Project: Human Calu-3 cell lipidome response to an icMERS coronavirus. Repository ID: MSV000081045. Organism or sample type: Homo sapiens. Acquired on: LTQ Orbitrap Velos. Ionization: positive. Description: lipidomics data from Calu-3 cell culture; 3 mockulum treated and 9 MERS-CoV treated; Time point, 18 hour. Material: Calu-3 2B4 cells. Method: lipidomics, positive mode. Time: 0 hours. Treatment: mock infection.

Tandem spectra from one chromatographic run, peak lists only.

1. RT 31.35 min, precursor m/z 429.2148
mz,intensity
309.3490,21
317.1444,83
318.8783,68
329.3682,10
341.0941,100
355.2982,10
358.9287,19
368.2831,9
371.2611,21
372.4165,10
383.4042,11
386.3718,18
388.3379,19
393.2838,13
401.9666,16
404.2086,11
411.3922,78
412.3804,13

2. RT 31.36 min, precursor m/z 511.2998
mz,intensity
104.1066,1
104.9922,4
128.9536,9
164.9206,2
204.9134,5
206.9777,1
229.1569,2
275.1175,10
275.9762,2
316.9989,1
329.2432,11
350.8741,1
356.2535,1
368.8760,2
379.1259,1
452.9755,15
481.2841,4
511.2950,100

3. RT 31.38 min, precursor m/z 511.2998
mz,intensity
275.0531,52
311.3231,8
329.3259,43
429.3130,18
437.0340,8
449.1328,9
451.2823,15
453.1026,56
453.9036,8
468.0971,9
469.2394,12
475.5049,12
481.2973,29
492.6805,19
493.3255,100
494.3928,19
494.9983,8
502.8754,16

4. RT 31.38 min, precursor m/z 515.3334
mz,intensity
291.0784,8
347.1411,48
403.2034,100
459.2664,12

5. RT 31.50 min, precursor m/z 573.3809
mz,intensity
283.3430,12
287.3108,8
327.2384,7
443.3562,8
488.8289,26
489.5391,6
505.6101,6
507.6715,8
513.4707,23
514.3846,8
515.4338,36
527.5226,10
528.9731,13
530.2947,11
538.7059,8
545.5111,6
555.4603,100
556.4833,15

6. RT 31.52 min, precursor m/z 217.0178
mz,intensity
82.9486,6
109.0610,6
113.1264,4
114.0487,6
121.0172,4
129.1615,8
135.1470,3
155.1083,34
156.9886,100
157.9754,19
162.9557,4
173.0691,40
174.1977,3
175.9653,9
199.1668,52

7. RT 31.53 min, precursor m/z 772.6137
mz,intensity
97.1010,10
111.1164,3
117.0909,10
131.0699,4
133.0860,93
177.1124,16
184.0733,100
281.0625,3
329.2371,3

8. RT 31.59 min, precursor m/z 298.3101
mz,intensity
85.0757,10
97.0959,6
143.0902,13
161.0808,6
169.0102,5
193.1844,6
219.1359,5
224.9599,9
228.2654,5
234.1035,8
238.1438,8
253.1013,7
254.2063,8
256.2738,88
263.2981,22
275.3059,10
280.2137,100
281.3105,25

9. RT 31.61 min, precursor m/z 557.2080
mz,intensity
183.0694,19
340.0834,13
357.2551,13
499.3804,7
538.5143,8
539.9792,100

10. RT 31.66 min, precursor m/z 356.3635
mz,intensity
90.0907,7
111.0265,5
118.1423,6
123.0301,5
234.1995,5
281.3328,8
295.3597,15
296.2464,20
297.1872,5
299.0346,7
300.3651,21
301.2944,5
310.3792,24
311.6887,6
321.2559,6
328.3015,8
338.3900,100
339.3246,18

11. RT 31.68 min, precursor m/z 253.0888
mz,intensity
101.0501,3
109.1407,8
123.1445,8
125.1624,5
137.1341,7
138.1152,5
151.1657,4
155.1753,5
157.1971,4
165.1416,6
175.1208,6
193.0617,52
195.0013,87
196.2517,31
197.2444,4
210.9977,56
217.1812,22
235.2031,100

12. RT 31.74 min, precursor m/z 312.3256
mz,intensity
74.0724,5
97.1058,7
110.0453,7
152.0872,6
210.0897,5
227.0840,7
240.2954,14
252.1778,20
253.2893,25
254.2090,9
256.2579,100
266.2577,11
267.2643,10
269.2696,8
270.2286,8
277.2170,6
294.1927,86
295.2722,24
